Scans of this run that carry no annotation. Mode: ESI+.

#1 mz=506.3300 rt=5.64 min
over 30%	133.0865; 177.1129; 376.1786; 377.1801; 432.2366; 433.2426; 489.3051
10 to 30%	102.0675; 488.9522
up to 10%	104.0643; 153.0254; 185.0713; 203.0986; 214.9043; 263.0297; 375.1697; 494.7173; 499.0072

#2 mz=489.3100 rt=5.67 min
over 30%	376.1775; 377.1796
10 to 30%	320.1138; 321.1164; 433.2418
up to 10%	375.1789; 432.2367

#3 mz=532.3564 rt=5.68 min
over 30%	375.1739; 431.2364; 487.2998
up to 10%	319.1100; 532.3580

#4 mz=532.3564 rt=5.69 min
over 30%	487.3100
10 to 30%	431.2816

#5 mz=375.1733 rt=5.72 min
over 30%	263.0481; 319.1108; 375.1741

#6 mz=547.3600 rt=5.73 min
over 30%	538.2383; 538.9107
10 to 30%	475.1500
up to 10%	487.3594; 529.3463; 530.3973

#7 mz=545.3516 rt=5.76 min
over 30%	468.3740; 474.7556; 489.3119; 509.4919; 517.3516; 527.3536; 536.5068
10 to 30%	136.8327; 271.3074; 296.3189; 313.2409; 331.2634; 353.3331; 385.3645; 442.4307; 485.5776; 487.9168
up to 10%	177.1606; 265.1797; 284.2411; 327.1767; 389.8950; 507.1732

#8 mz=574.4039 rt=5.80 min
over 30%	524.6259; 556.4045; 557.3873; 574.4077
10 to 30%	451.4004; 452.3913; 466.7139; 497.4244; 520.6709; 539.1938
up to 10%	274.0091; 387.0326; 396.4250; 400.9549; 419.4701; 420.4612; 456.0474; 487.3330; 498.8209; 503.0499; 511.3346; 512.2053; 514.2273; 515.1672; 516.2971; 525.2328; 530.3353; 555.4242; 559.4570; 565.5366; 566.2931

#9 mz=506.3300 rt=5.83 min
over 30%	376.1771; 377.1800; 433.2426; 489.3059
10 to 30%	432.2401; 450.0356; 488.9513
up to 10%	129.9564; 133.0864; 191.1431; 192.0582; 275.0234; 295.0923; 332.0911; 431.2291

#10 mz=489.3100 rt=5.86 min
over 30%	432.3022; 433.2694
10 to 30%	471.3452; 472.4698
up to 10%	376.2480; 377.1896; 429.4145; 431.4206

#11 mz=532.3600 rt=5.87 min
over 30%	133.0867; 375.1744; 431.2368; 487.3003
10 to 30%	165.0920; 177.1131; 233.1913; 277.2179; 403.2352; 432.2406; 515.3613; 532.3553
up to 10%	121.0655; 209.1185; 321.2444; 376.1775; 488.3026

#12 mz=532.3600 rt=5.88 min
over 30%	487.3305; 515.4072
10 to 30%	431.2876

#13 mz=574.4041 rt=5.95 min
over 30%	481.1306
10 to 30%	481.9724; 557.3499
up to 10%	487.4015; 539.2355; 556.3412; 565.3954

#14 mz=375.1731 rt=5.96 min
over 30%	263.0480; 319.1107; 375.1740

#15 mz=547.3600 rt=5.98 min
over 30%	487.2971; 529.2629; 530.3558; 538.2046
10 to 30%	320.7577; 335.1267; 475.8939; 488.3624; 517.3611; 538.9592; 541.2389
up to 10%	251.2092; 265.0697; 291.1152; 314.9648; 343.1093; 393.2426; 403.3810; 431.3160; 432.2727; 447.7422; 471.4648; 473.2789; 481.2985; 490.3638; 501.4938; 502.7566; 504.3083; 511.3943; 512.3293

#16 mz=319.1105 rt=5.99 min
over 30%	263.0135
10 to 30%	301.2144
up to 10%	261.2646

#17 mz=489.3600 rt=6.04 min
over 30%	133.0865; 165.0918; 278.2204; 359.2082; 360.2117; 472.3376
10 to 30%	121.0653; 134.0900; 166.0949; 177.1129; 209.1183; 210.1218; 233.1908; 234.1944; 277.2176; 322.2478
up to 10%	122.0688; 147.0805; 178.1162; 263.0323; 272.1586; 315.1809; 316.1854; 377.1794; 489.3622

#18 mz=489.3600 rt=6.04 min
over 30%	471.3950; 472.3449
10 to 30%	433.2476
up to 10%	432.3032

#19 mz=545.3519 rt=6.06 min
over 30%	489.1015; 527.2613; 528.2596
10 to 30%	237.2964; 315.1711; 355.3111; 413.1978; 431.2742; 452.2509; 457.1577; 461.0864; 471.3398; 485.4781; 487.3242; 509.4077; 533.2774
up to 10%	139.1090; 206.9472; 227.1770; 229.1299; 238.9209; 313.1785; 345.1390; 362.9982; 459.2454; 468.4767; 469.3878; 472.0415; 475.4046; 482.4745; 487.9828; 499.1176; 510.2171; 517.4346; 530.3546; 536.4461

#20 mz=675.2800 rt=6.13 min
over 30%	563.1570; 619.2200
10 to 30%	333.0847; 389.1477; 507.0936; 562.1627; 675.2840
up to 10%	200.9902; 618.2265

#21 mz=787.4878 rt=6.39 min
over 30%	727.3790; 729.5370; 769.4128
10 to 30%	435.3406; 643.3663; 657.4436; 699.4941; 711.5254; 713.3726; 724.0969; 728.4899; 731.4076; 743.2856; 747.3972; 751.5344; 755.3391
up to 10%	241.0297; 375.2851; 442.4079; 463.2870; 492.9851; 522.9644; 527.4371; 543.3061; 568.8688; 583.4308; 585.3376; 597.4369; 613.4536; 625.3692; 655.4971; 673.5317; 697.4789; 701.3369; 720.6966; 734.5815

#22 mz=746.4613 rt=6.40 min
over 30%	159.0770; 221.1180; 435.2505
10 to 30%	453.2624
up to 10%	141.0662; 175.1123; 177.0874; 203.1074; 259.1702; 277.1808

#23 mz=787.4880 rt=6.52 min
over 30%	657.6040; 727.3640; 729.5568; 731.5242; 755.7054; 769.5367
10 to 30%	327.2215; 387.2050; 407.4910; 499.4241; 511.1661; 531.6867; 585.5111; 600.7748; 649.6879; 653.2491; 655.4746; 667.3522; 669.0270; 671.1246; 680.0016; 680.6911; 683.3189; 687.4424; 697.5668; 699.4287; 702.2853; 710.1331; 711.0919; 711.8492; 724.5736; 742.7593; 743.7231; 745.2637; 757.5062; 770.5125

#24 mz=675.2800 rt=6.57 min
over 30%	563.1572; 619.2201
10 to 30%	333.0848; 389.1479; 507.0940; 562.1630; 618.2260; 675.2841
up to 10%	200.9900; 561.1597

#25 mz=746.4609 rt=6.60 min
over 30%	711.4442; 729.5507
10 to 30%	655.3954; 673.3346; 728.6258
up to 10%	435.2122; 487.3120; 547.4378; 637.4137; 690.3329; 693.4144; 708.0955; 710.4657

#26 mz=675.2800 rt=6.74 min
over 30%	563.1569; 619.2197
10 to 30%	333.0846; 389.1477; 507.0935; 562.1625; 618.2253; 675.2834
up to 10%	200.9897; 506.0999; 561.1591

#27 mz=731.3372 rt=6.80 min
over 30%	561.1595; 617.2214; 673.2839
up to 10%	133.0867; 387.1502; 478.9638; 496.9725; 505.1031

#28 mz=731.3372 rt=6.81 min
over 30%	673.2662
10 to 30%	713.4388; 714.5283
up to 10%	658.3793

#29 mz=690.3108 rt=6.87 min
over 30%	613.3436; 672.4778; 673.4531
10 to 30%	505.3475; 506.2675; 553.2761; 591.1200; 631.4405
up to 10%	305.1952; 502.9756; 504.4009; 582.7607; 583.6552; 599.3559; 612.2726; 617.4470; 629.6758; 630.4812; 646.6006; 647.3975; 654.5118; 655.4374; 664.5164; 671.5229

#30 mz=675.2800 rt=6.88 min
over 30%	563.1572; 619.2202
10 to 30%	333.0848; 389.1479; 507.0941; 562.1628; 618.2256; 675.2845
up to 10%	200.9899; 561.1602

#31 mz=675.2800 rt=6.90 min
over 30%	619.2011
10 to 30%	568.8554; 618.3820
up to 10%	563.1313

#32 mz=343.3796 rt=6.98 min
over 30%	343.3801
10 to 30%	243.2910
up to 10%	186.2330; 202.2532; 203.2597; 242.2849; 287.3174

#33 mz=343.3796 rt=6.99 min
over 30%	243.2819
10 to 30%	287.1628
up to 10%	186.2231; 283.1291; 325.2243

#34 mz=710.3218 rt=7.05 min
over 30%	181.0267; 441.0126
10 to 30%	260.9935
up to 10%	151.0161

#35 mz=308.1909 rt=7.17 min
over 30%	267.1891; 290.2824
10 to 30%	171.1110; 176.1196; 218.1553; 285.1374
up to 10%	129.1345; 168.2176; 272.2742; 289.2949

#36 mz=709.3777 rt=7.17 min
over 30%	184.0740; 597.1196; 665.6569
10 to 30%	92.0325; 173.0361; 175.8927; 185.0761; 340.6633; 371.3097; 559.2529; 562.8677; 567.2240; 629.0647; 639.6626; 649.3660; 653.1785; 667.3734

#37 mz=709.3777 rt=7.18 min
over 30%	709.3752
10 to 30%	649.3674; 653.1439; 691.4438
up to 10%	469.3134; 479.1957; 480.5441; 481.1956; 559.3417; 579.3639; 591.0905; 595.3152; 603.1055; 605.0906; 615.4306; 620.6849; 621.5562; 623.6984; 624.6224; 633.3690; 647.3246; 648.3312; 650.2636; 651.3384; 660.2712; 664.9515; 665.6702; 666.4140; 670.9263; 673.4189; 674.3311; 677.4471; 683.5292; 690.6748; 692.4011; 700.5255

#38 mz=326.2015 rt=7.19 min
over 30%	267.1643; 285.1750
10 to 30%	268.1680
up to 10%	115.0870; 286.1786

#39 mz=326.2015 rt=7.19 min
over 30%	267.2111
10 to 30%	268.1489; 285.1118

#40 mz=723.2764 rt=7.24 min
over 30%	667.2980
10 to 30%	367.0766; 437.1682
up to 10%	423.1193; 611.1967; 705.4906

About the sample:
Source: Homo sapiens
Acquired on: LTQ Velos ETD
Clinical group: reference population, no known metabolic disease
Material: cerebrospinal fluid
Method: LC-MS/MS lipidomics, positive mode
Title: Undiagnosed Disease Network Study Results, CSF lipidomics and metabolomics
